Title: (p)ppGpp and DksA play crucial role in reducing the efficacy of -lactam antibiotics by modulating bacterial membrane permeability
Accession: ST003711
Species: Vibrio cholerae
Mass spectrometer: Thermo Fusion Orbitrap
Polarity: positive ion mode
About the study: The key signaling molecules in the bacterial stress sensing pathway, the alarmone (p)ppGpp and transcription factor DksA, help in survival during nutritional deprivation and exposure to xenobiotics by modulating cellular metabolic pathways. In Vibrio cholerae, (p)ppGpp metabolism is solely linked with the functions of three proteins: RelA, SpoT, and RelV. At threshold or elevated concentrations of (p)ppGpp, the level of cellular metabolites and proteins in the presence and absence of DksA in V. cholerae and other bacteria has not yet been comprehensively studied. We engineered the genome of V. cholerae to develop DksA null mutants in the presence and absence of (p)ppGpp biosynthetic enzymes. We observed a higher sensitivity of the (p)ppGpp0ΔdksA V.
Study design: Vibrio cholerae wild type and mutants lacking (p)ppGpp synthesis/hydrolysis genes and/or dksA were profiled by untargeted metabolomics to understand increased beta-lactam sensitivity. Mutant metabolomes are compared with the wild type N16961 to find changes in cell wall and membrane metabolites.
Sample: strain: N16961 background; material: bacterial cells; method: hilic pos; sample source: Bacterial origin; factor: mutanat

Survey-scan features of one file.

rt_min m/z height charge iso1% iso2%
0.13 304.2999 8.5e3 - - -
0.13 555.5568 5.9e3 - - -
0.19 855.5784 6.8e3 - - -
0.19 438.6312 6.4e3 - - -
0.31 137.1074 6.3e3 - - -
0.37 118.0945 5.7e3 - - -
0.43 427.3784 7.4e3 - - -
0.46 205.0859 7.5e3 - - -
0.46 107.0704 7.1e3 - - -
0.46 199.2057 6.8e3 - - -
0.46 953.2010 5.9e3 - - -
0.49 199.1693 7.5e3 - - -
0.52 153.1274 5.8e3 - - -
0.55 463.1461 1.9e4 - - -
0.55 445.1202 7.4e3 - - -
0.58 777.8522 6.1e3 - - -
0.61 131.0816 7.0e3 - - -
0.63 371.3157 2.0e4 1 28 -
0.63 118.1228 6.8e3 - - -
0.63 327.0082 6.1e3 - - -
0.66 247.2268 9.2e3 - - -
0.66 139.1482 7.8e3 - - -
0.66 156.9840 6.4e3 - - -
0.66 553.5596 6.0e3 - - -
0.66 199.0012 5.7e3 - - -
0.69 269.0995 1.3e4 - - -
0.69 409.2716 7.3e3 - - -
0.69 314.7989 6.0e3 - - -
0.72 71.0857 7.2e3 - - -
0.72 913.3393 6.4e3 - - -
0.72 159.1129 6.3e3 - - -
0.72 133.0860 5.9e3 - - -
0.75 946.2484 6.4e3 - - -
0.81 89.0598 5.9e3 - - -
0.81 102.0340 5.8e3 - - -
0.84 668.0744 5.6e4 - - -
0.87 440.2678 9.5e4 - - -
0.87 663.4539 5.0e4 1 51 -
0.87 491.2924 1.6e4 - - -
0.90 364.3422 9.8e4 - - -
0.90 389.0949 8.8e4 - - -
0.90 583.3048 5.4e4 - - -
0.90 452.3947 5.2e4 - - -
0.90 509.2546 4.9e4 - - -
0.90 699.4363 4.8e4 - - -
0.90 357.2402 4.5e4 - - -
0.90 465.2286 3.2e4 - - -
0.90 650.4757 2.8e4 - - -
0.90 563.2077 2.5e4 - - -
0.90 347.3156 2.0e4 - - -
0.93 548.3464 6.8e4 1 24 -
0.93 401.2665 4.0e4 - - -
0.93 539.2763 3.7e4 - - -
0.93 777.5388 3.5e4 - - -
0.93 519.1793 3.3e4 - - -
0.93 732.5182 3.3e4 - - -
0.93 813.5044 2.8e4 - - -
0.93 569.2756 1.9e4 - - -
0.93 708.5170 1.2e4 - - -
0.96 743.4835 7.5e4 - - -
0.96 778.5595 6.3e4 - - -
0.96 779.5559 6.3e4 - - -
0.96 762.5278 4.1e4 - - -
0.96 706.5023 3.3e4 - - -
0.96 752.5441 3.3e4 - - -
0.96 769.4991 2.7e4 - - -
0.99 771.4802 9.8e4 - - -
0.99 684.4814 7.6e4 - - -
0.99 653.4412 6.4e4 - - -
0.99 495.4407 3.9e4 - - -
1.02 797.4133 5.5e4 1 41 -
1.02 605.3228 3.1e4 - - -
1.02 795.3975 2.4e4 - - -
1.05 390.2396 3.0e4 - - -
1.05 823.4282 2.6e4 - - -
1.08 407.3016 9.9e4 - - -
1.08 499.2685 9.5e4 - - -
1.08 325.2375 9.0e4 - - -
1.08 429.2438 8.9e4 - - -
1.08 517.3497 8.2e4 - - -
1.08 350.3264 7.5e4 - - -
1.08 364.3419 5.6e4 - - -
1.08 353.1963 5.0e4 - - -
1.08 401.2664 4.3e4 - - -
1.08 410.2203 3.6e4 - - -
1.08 307.2270 3.5e4 - - -
1.11 133.0648 9.9e4 - - -
1.11 517.2793 9.7e4 - - -
1.11 127.0391 9.0e4 - - -
1.11 279.1228 8.3e4 - - -
1.11 300.2898 7.8e4 - - -
1.11 118.0652 7.6e4 - - -
1.11 494.2531 6.6e4 - - -
1.11 489.3187 6.0e4 - - -
1.11 263.1278 5.2e4 - - -
1.11 105.0700 4.6e4 - - -
1.14 472.3628 8.6e4 - - -
1.14 686.4632 7.9e4 - - -
1.14 526.4098 7.4e4 - - -
1.14 637.4679 7.3e4 2 71 -
